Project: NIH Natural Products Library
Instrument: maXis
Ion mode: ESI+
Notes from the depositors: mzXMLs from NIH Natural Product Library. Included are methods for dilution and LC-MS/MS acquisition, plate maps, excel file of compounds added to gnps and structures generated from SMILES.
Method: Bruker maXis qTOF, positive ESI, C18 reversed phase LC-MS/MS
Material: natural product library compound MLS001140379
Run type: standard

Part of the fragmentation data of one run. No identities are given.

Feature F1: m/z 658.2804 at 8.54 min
mz,intensity
656.481,23
602.448,23
601.440,80
549.335,46
545.375,15
489.317,65
434.261,14
432.234,18
377.187,27
265.068,22
243.084,12
226.077,39
225.073,100
208.068,16
207.064,47
197.078,15
189.056,28
179.070,46
161.059,31
133.063,20
119.052,16
117.076,10

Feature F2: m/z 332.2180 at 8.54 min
mz,intensity
317.193,37
315.116,54
314.075,28
302.169,33
296.128,24
289.761,23
261.126,30
240.270,100
208.102,55
198.119,58
191.075,35
151.188,27
129.990,50
119.083,32

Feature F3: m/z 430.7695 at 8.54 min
mz,intensity
428.301,41
412.371,39
412.125,35
341.152,42
321.201,55
313.299,55
312.297,93
311.800,41
311.291,100
302.373,31
245.102,31
226.955,59
215.073,35
199.879,50
192.998,43
190.050,55
187.218,33
184.889,48
160.964,53
158.958,58
150.135,38
135.116,45

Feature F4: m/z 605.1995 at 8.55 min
mz,intensity
603.432,15
602.433,17
546.384,21
545.378,36
494.277,16
493.276,41
433.256,35
321.133,13
281.138,15
226.077,30
225.076,100
208.070,16
207.064,76
189.053,39
179.070,47
163.078,10
162.061,11
161.059,72
151.073,10
133.066,32
115.054,10
105.071,16

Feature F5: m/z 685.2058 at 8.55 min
mz,intensity
683.416,71
682.356,61
669.632,61
628.462,100
600.205,62
598.402,60
597.327,60
577.349,92
516.319,68
487.816,60
440.242,62
433.267,72
426.356,72
385.198,59
311.288,56
283.270,63
273.185,57
244.142,69
243.948,59
188.141,59
174.131,59
107.089,62

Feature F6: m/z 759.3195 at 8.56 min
mz,intensity
757.527,43
757.481,23
757.466,25
757.148,18
757.013,85
756.535,100
719.320,19
649.453,24
647.447,95
536.334,29
535.325,86
517.317,28
423.195,34
405.184,20
404.817,19
340.414,19
336.219,23
293.061,23
233.199,17
226.959,23
147.117,31
142.098,17

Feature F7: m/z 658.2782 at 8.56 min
mz,intensity
656.487,21
603.452,11
602.455,14
601.443,31
549.336,20
546.373,25
545.364,13
544.357,10
489.318,28
437.211,12
434.254,16
377.195,17
300.287,10
270.262,10
226.077,26
225.077,100
207.066,29
189.056,51
179.070,30
161.062,19
151.076,10
133.066,16

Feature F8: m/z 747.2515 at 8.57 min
mz,intensity
745.552,11
744.559,8
744.527,10
711.392,17
710.392,29
709.382,100
694.347,9
693.353,21
688.517,22
505.195,9
487.158,11
413.251,9
391.174,8
350.271,8
269.090,11
251.093,26
217.098,8
195.100,9
177.093,9
161.146,9
131.080,8
129.990,8

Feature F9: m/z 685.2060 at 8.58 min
mz,intensity
628.460,61
576.349,49
565.212,48
545.388,51
520.348,55
519.369,66
516.341,49
465.946,51
404.203,47
372.219,54
372.146,46
371.152,52
363.099,49
346.148,47
344.184,61
343.199,51
311.295,100
308.142,46
277.153,51
229.092,47
193.047,47
144.988,46

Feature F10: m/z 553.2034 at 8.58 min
mz,intensity
551.632,41
551.375,100
551.307,17
551.214,20
550.626,81
534.810,19
529.704,17
512.310,20
484.559,21
476.796,25
440.308,20
430.078,16
405.493,18
352.400,20
341.093,21
298.346,19
265.957,19
202.992,21
193.172,18
185.125,19
157.079,19
143.940,19

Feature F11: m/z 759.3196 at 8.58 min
mz,intensity
757.540,54
757.109,32
757.026,72
756.526,100
649.464,32
648.442,35
647.450,87
642.446,26
554.391,40
536.322,32
535.318,89
438.281,40
424.197,29
423.206,51
406.197,29
362.208,26
320.152,36
243.945,45
232.175,27
188.075,33
163.084,26
158.965,48

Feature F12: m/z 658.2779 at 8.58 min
mz,intensity
601.436,51
549.329,35
546.376,64
489.323,39
434.253,29
418.183,22
389.200,22
323.130,33
322.135,24
316.977,26
304.115,22
271.103,26
243.091,22
226.074,26
225.074,100
207.071,46
189.053,22
179.077,23
161.056,40
145.058,22
133.090,22
115.055,26

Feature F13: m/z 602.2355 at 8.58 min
mz,intensity
600.419,18
546.387,16
545.381,37
493.275,34
491.310,12
490.306,13
488.309,17
433.257,29
417.297,12
411.132,8
378.191,11
288.137,9
281.130,8
225.076,100
222.041,8
215.091,9
207.064,33
189.052,18
179.071,27
161.058,31
135.039,10
133.067,12

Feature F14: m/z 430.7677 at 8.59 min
mz,intensity
429.001,25
428.339,40
428.293,55
427.354,12
343.324,41
317.030,58
316.265,32
312.289,38
311.293,100
309.271,38
288.232,57
286.740,5
283.263,41
263.085,51
261.084,41
252.072,64
234.949,45
226.961,48
162.046,47
158.965,40
119.079,15

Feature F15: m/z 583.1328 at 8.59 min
mz,intensity
581.414,67
581.370,98
552.270,82
548.330,100
540.422,77
499.369,91
497.294,86
372.246,65
311.290,67
283.267,70
282.269,77
269.094,82
257.169,72
242.920,77
227.087,77
226.954,77
226.077,84
207.064,82
161.064,88
158.959,68
118.093,77
105.068,75

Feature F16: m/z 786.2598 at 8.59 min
mz,intensity
783.613,9
687.454,5
608.376,9
554.340,6
551.391,5
551.325,5
442.217,6
439.196,6
369.184,5
347.175,5
346.169,6
343.192,5
318.163,6
301.170,5
300.161,5
272.168,4
243.945,6
226.945,8
124.084,10
123.095,10
122.097,100
107.074,7

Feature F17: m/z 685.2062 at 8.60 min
mz,intensity
683.418,73
682.528,100
516.332,94
497.271,84
441.207,83
440.211,85

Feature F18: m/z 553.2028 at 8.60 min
mz,intensity
551.627,42
551.550,26
551.353,44
550.628,100
550.228,26
486.256,25
471.345,23
385.196,51
379.268,28
369.203,36
340.770,29
327.124,27
313.183,26
311.287,56
298.348,27
284.312,28
252.881,36
226.948,26
213.009,25
210.111,27
115.961,24
115.058,28

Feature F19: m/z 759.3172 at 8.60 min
mz,intensity
757.537,100
757.034,68
756.533,71
755.484,21
747.771,21
648.437,30
647.450,54
644.432,21
585.388,24
584.401,34
553.405,21
536.335,53
535.338,37
517.318,22
505.347,22
423.186,22
320.147,29
294.940,21
279.294,21
275.147,21
243.941,31
229.125,21

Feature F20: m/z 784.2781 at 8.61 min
mz,intensity
726.493,8
614.356,5
554.328,8
495.273,7
440.204,4
439.208,6
364.181,6
346.166,5
328.158,7
300.144,4
282.148,4
255.145,4
254.157,4
243.944,7
218.935,4
197.106,5
124.085,11
123.094,13
122.097,100
118.095,4
107.072,13
106.072,4

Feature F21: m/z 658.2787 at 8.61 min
mz,intensity
656.467,66
655.432,21
601.446,28
572.080,22
549.339,35
546.376,75
546.326,23
544.355,22
495.266,29
434.247,26
388.855,24
354.732,23
322.115,25
243.069,24
225.073,100
207.067,53
161.060,41
157.103,25
146.907,21
133.061,32
128.953,22
121.068,21

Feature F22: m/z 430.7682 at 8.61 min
mz,intensity
429.216,23
427.391,18
394.309,28
372.165,38
353.297,30
317.055,27
313.317,31
312.296,34
311.281,100
309.275,24
290.208,30
209.077,51
192.942,37
185.155,44
184.900,42
158.965,39
149.023,44
137.134,31

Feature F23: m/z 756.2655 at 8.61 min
mz,intensity
754.396,23
753.464,27
714.404,21
713.382,24
711.379,64
695.335,32
687.489,31
687.439,23
686.438,64
685.434,100
648.466,21
647.437,62
612.643,22
535.308,34
495.259,24
472.261,32
423.195,24
405.189,23
320.146,23
302.134,32
230.158,25
225.076,27

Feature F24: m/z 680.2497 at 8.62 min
mz,intensity
678.446,11
677.493,10
677.422,13
665.456,10
664.454,10
663.455,20
609.402,10
608.386,22
607.391,42
559.083,11
552.326,43
551.320,63
496.272,36
495.263,100
440.203,18
439.204,85
384.143,20
383.142,37
335.219,10
327.077,21
270.979,14
162.110,10

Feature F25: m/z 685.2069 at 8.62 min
mz,intensity
685.437,100

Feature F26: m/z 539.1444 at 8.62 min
mz,intensity
537.407,12
499.284,5
498.283,44
497.477,5
497.276,100
491.290,5
456.794,5
443.234,10
442.223,13
441.216,31
420.258,6
385.143,5
384.351,5
377.155,4
370.804,7
268.302,5
223.881,5
216.920,4
184.890,6
177.170,4
176.080,6
171.914,6

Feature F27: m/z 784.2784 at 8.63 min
mz,intensity
782.530,3
781.520,4
727.477,3
726.501,7
614.372,4
551.329,4
495.266,5
442.211,3
417.277,5
386.273,3
383.136,3
346.161,6
328.165,5
300.155,4
282.156,3
254.150,6
226.952,4
124.089,13
123.096,15
122.096,100
107.073,11
106.065,5

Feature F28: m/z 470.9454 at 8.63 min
mz,intensity
469.405,11
469.368,13
395.160,9
385.284,10
385.151,10
318.784,10
286.027,12
285.038,12
273.148,9
268.035,12
257.080,12
232.000,9
222.097,12
176.056,10
173.115,23
172.116,100
144.988,10
140.140,10
136.882,11
117.053,9
116.052,36
108.865,13

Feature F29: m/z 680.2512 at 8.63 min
mz,intensity
677.561,10
677.451,12
664.452,9
663.455,16
609.403,15
608.387,19
607.386,30
552.337,18
551.330,63
542.298,8
519.373,11
497.265,9
496.268,17
495.264,100
441.202,13
440.201,17
439.202,68
384.148,9
383.138,31
327.077,11
307.100,12
274.149,8

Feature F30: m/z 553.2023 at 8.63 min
mz,intensity
551.636,68
551.367,100
550.626,76
550.365,34
550.304,17
519.326,14
510.803,19
497.042,15
443.916,14
426.302,16
425.218,19
398.161,21
362.220,15
311.296,15
299.351,19
298.338,29
279.990,20
215.056,16
202.043,22
184.891,18
129.989,18
125.024,20

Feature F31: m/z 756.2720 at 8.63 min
mz,intensity
713.402,29
712.374,28
711.385,55
697.562,28
696.512,38
687.441,47
686.439,94
685.433,100
647.447,37
644.412,43
585.394,24
584.388,24
473.281,25
388.851,25
360.148,36
320.152,61
274.141,33
258.139,27
256.130,41
228.142,30
226.949,44
95.066,32

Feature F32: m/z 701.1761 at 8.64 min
mz,intensity
698.957,46
698.479,39
669.477,32
641.454,35
640.470,63
565.426,46
528.343,45
528.312,38
435.914,36
321.154,42
320.151,100
302.141,38
293.166,33
284.138,31
261.117,37
246.146,54
226.952,82
189.138,32
187.873,35
158.965,51
109.073,34
107.968,36

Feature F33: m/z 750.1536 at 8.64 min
mz,intensity
748.541,18
713.412,11
712.384,26
711.376,42
710.377,60
709.377,100
695.345,9
694.339,10
693.425,9
693.350,34
688.518,25
686.442,22
685.433,73
643.391,10
523.214,9
333.075,9
308.894,9
303.080,10
285.199,10
226.949,15
211.050,9
105.068,8

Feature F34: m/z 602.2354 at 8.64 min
mz,intensity
600.083,53
537.410,38
490.307,100
448.908,37
415.320,41
397.181,37
394.156,41
381.263,42
381.154,38
378.187,37
377.197,37
361.179,40
360.192,48
322.115,38
315.163,35
240.951,44
226.952,38
225.078,43
222.112,44
207.056,67
161.060,43
132.985,37

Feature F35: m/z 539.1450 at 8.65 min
mz,intensity
537.399,16
537.336,8
499.288,9
498.280,45
497.279,100
495.437,7
495.291,5
459.247,6
442.209,22
441.219,39
434.934,6
385.162,9
359.026,5
340.142,5
282.278,7
251.876,5
247.752,5
227.195,5
184.884,5
149.055,7
129.981,5
96.930,6

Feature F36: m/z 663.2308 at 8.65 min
mz,intensity
661.463,36
608.395,8
607.385,16
553.336,11
552.327,26
551.326,56
550.360,8
496.268,32
495.263,100
441.212,14
440.208,22
439.204,48
419.202,8
384.144,24
383.142,50
363.165,10
327.076,24
311.296,13
251.043,10
225.074,17
207.065,12
147.115,11

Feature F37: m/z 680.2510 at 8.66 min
mz,intensity
677.485,24
664.457,13
663.446,18
608.392,55
607.390,65
552.329,39
551.327,92
498.538,9
497.271,20
496.270,35
495.265,100
495.189,9
490.232,9
440.210,26
439.203,82
397.299,9
384.139,12
383.132,28
327.087,25
311.765,10
307.120,14
147.111,9

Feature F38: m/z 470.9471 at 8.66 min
mz,intensity
469.380,14
469.282,14
468.110,16
448.119,12
425.357,13
384.078,20
343.908,13
286.033,11
270.029,10
268.020,12
264.928,12
211.079,11
205.099,13
188.007,11
184.889,14
174.120,11
173.115,16
172.114,100
154.904,25
134.998,11
121.914,20
116.053,32

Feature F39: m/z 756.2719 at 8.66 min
mz,intensity
712.386,38
711.370,32
698.502,20
697.515,21
687.438,30
686.432,62
685.432,100
644.410,27
644.399,34
584.393,18
557.428,18
535.325,19
472.268,36
424.783,19
320.151,32
302.135,25
274.145,33
256.131,23
246.146,41
229.134,22
228.138,24
197.970,18

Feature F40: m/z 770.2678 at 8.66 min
mz,intensity
699.989,9
687.456,11
686.436,19
685.432,25
664.034,13
661.453,10
607.391,13
551.321,11
371.153,9
335.143,9
317.208,10
263.990,10
244.841,8
243.939,11
235.096,11
230.924,9
226.949,22
203.980,10
197.973,12
110.075,11
109.079,32
108.081,100

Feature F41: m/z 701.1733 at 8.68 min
mz,intensity
699.497,38
698.969,43
642.431,38
640.446,70
626.843,38
589.356,37
524.372,42
416.207,61
389.198,43
371.169,49
320.147,100
318.205,44
302.137,70
274.140,46
257.138,37
256.136,41
243.940,36
226.952,36
216.111,34
187.085,36
158.966,57
146.931,40

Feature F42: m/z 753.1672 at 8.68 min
mz,intensity
712.377,24
711.385,27
710.383,28
709.382,62
703.473,10
696.526,9
696.353,9
695.350,9
694.352,17
693.350,20
687.455,9
686.439,56
685.502,11
685.433,100
663.460,10
631.408,8
584.399,16
472.257,14
320.148,31
246.148,9
228.135,8
226.959,9

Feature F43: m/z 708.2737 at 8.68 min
mz,intensity
705.522,23
705.467,25
664.460,55
663.455,21
608.417,21
608.375,43
607.477,27
607.384,82
552.331,54
551.325,100
497.274,43
496.258,31
495.344,19
495.263,99
491.233,23
440.199,25
439.203,57
383.143,43
371.181,20
371.154,27
347.186,19
216.843,18

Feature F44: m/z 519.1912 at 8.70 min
mz,intensity
517.459,21
517.364,66
516.512,23
516.418,22
465.306,27
461.527,32
411.204,22
409.229,21
408.238,45
407.242,100
393.093,24
390.702,29
321.208,20
318.862,23
268.253,25
251.159,20
207.030,24
205.124,20
197.123,26
176.910,22
147.061,28
129.986,29

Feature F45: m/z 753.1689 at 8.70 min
mz,intensity
712.385,24
711.382,28
710.387,25
709.379,38
696.506,16
695.351,18
687.442,11
686.433,63
685.433,100
585.397,12
584.383,12
573.771,10
532.275,11
525.366,11
472.252,27
360.133,14
320.148,26
316.052,9
274.149,11
243.945,16
230.151,10
187.107,9

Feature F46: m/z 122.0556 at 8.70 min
mz,intensity
108.078,28
107.074,100
106.062,77
103.951,20

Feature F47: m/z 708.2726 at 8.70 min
mz,intensity
706.468,38
705.530,29
664.445,36
663.458,24
608.411,27
608.377,27
607.390,85
587.285,27
552.329,52
551.330,70
496.269,36
495.268,100
440.209,36
439.193,63
439.144,21
397.847,20
383.146,40
308.121,23
259.056,25
243.954,23
226.961,20
201.857,21

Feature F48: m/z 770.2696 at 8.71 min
mz,intensity
725.374,8
702.421,7
686.478,10
686.440,9
685.441,10
607.389,7
601.843,6
551.333,6
444.311,8
439.196,7
265.979,8
253.879,9
226.948,10
164.141,8
158.967,12
153.986,6
135.000,6
110.077,7
109.081,7
108.081,100
108.005,6
107.073,7

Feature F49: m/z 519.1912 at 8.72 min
mz,intensity
517.453,26
517.358,44
516.435,25
516.374,24
516.362,28
504.411,23
458.351,23
455.314,26
413.248,22
408.235,51
407.237,100
351.183,25
314.120,26
295.109,26
293.302,31
289.341,22
265.025,31
183.056,23
162.985,26
158.967,31
135.125,33
129.988,32

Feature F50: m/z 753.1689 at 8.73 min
mz,intensity
751.520,8
713.393,6
711.377,15
710.383,15
709.381,30
696.521,11
688.464,7
687.461,8
686.439,47
685.437,100
654.314,10
644.414,7
631.421,10
584.380,9
515.395,6
487.177,6
472.264,10
320.150,12
302.144,6
228.139,7
188.137,6
165.065,6

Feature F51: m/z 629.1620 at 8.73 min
mz,intensity
627.416,67
626.428,100
603.758,67
602.419,67
582.307,81
513.422,81
513.359,74
503.460,70
470.377,60
427.304,75
427.119,72
405.312,70
304.970,72
270.968,67
270.912,60
263.983,82
256.234,89
232.065,72
226.080,67
158.043,79
149.132,68
103.041,68

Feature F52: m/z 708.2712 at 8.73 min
mz,intensity
706.482,31
705.505,38
705.470,28
705.374,26
687.455,26
664.443,28
663.456,33
621.938,25
609.393,33
608.388,53
607.389,66
551.321,53
496.264,62
495.264,100
491.730,24
440.212,29
439.199,64
299.693,22
226.943,24
189.165,22
147.008,26
123.938,24

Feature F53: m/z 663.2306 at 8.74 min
mz,intensity
661.456,13
608.389,12
607.385,29
553.328,11
552.328,33
551.325,89
497.298,9
496.269,48
495.262,100
457.755,7
441.201,8
440.203,23
439.203,79
384.143,16
383.140,48
328.076,9
327.078,44
307.107,11
251.047,10
251.014,7
226.951,7
121.009,7

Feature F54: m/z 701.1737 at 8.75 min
mz,intensity
699.371,33
698.481,37
697.415,37
686.442,57
685.420,34
678.119,38
670.486,35
659.451,41
640.431,48
606.054,37
589.345,31
585.390,31
528.307,37
479.263,33
476.227,33
362.916,59
361.121,38
348.971,33
294.937,35
228.129,35
226.946,100
158.964,86

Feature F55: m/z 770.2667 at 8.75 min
mz,intensity
745.848,10
725.361,8
702.406,8
687.443,13
685.422,42
663.432,10
602.438,8
495.265,8
474.937,9
441.244,8
362.925,10
294.947,8
283.701,9
265.129,8
260.162,8
226.948,20
164.133,8
158.963,13
151.151,9
109.077,28
108.080,100
108.050,11

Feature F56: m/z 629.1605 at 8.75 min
mz,intensity
627.487,100
627.411,74
627.331,75
627.268,63
626.400,80
625.945,72
610.004,78
570.305,62
526.269,85
519.352,62
487.327,71
485.356,63
457.329,68
390.261,69
358.147,63
325.186,65
263.204,78
226.951,75
200.862,58
183.126,62
155.012,66
140.909,66

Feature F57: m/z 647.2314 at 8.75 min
mz,intensity
645.491,69
645.425,46
644.384,42
611.844,40
536.327,44
535.312,53
530.886,42
502.705,46
479.259,40
393.306,41
350.124,38
331.969,42
312.883,63
288.167,67
265.966,51
243.944,41
226.952,100
213.096,49
163.076,40
162.929,39
118.992,44
109.100,47

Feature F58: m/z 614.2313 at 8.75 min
mz,intensity
612.544,35
612.429,38
612.399,37
612.310,43
611.936,72
611.413,45
558.376,36
503.312,55
502.312,98
446.268,45
438.993,37
428.230,37
415.286,41
390.183,100
334.126,38
299.060,36
298.066,38
284.269,34
239.239,41
175.104,37
175.075,36
158.965,47

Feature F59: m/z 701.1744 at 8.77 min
mz,intensity
699.617,31
699.571,39
699.488,52
698.993,30
640.454,52
616.471,28
614.516,28
588.355,27
512.350,28
440.279,28
439.381,27
388.843,29
376.192,27
372.177,42
355.320,30
302.141,29
294.936,29
294.862,30
257.146,33
226.950,100
175.130,29
158.963,73

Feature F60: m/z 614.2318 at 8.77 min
mz,intensity
611.916,31
584.393,30
584.278,33
573.837,30
503.305,41
502.321,100
456.070,29
448.114,26
437.714,32
431.494,37
390.190,39
372.180,26
372.154,33
343.176,32
342.009,26
283.262,27
270.958,26
256.971,33
203.114,31
177.082,31
158.968,32
133.088,30
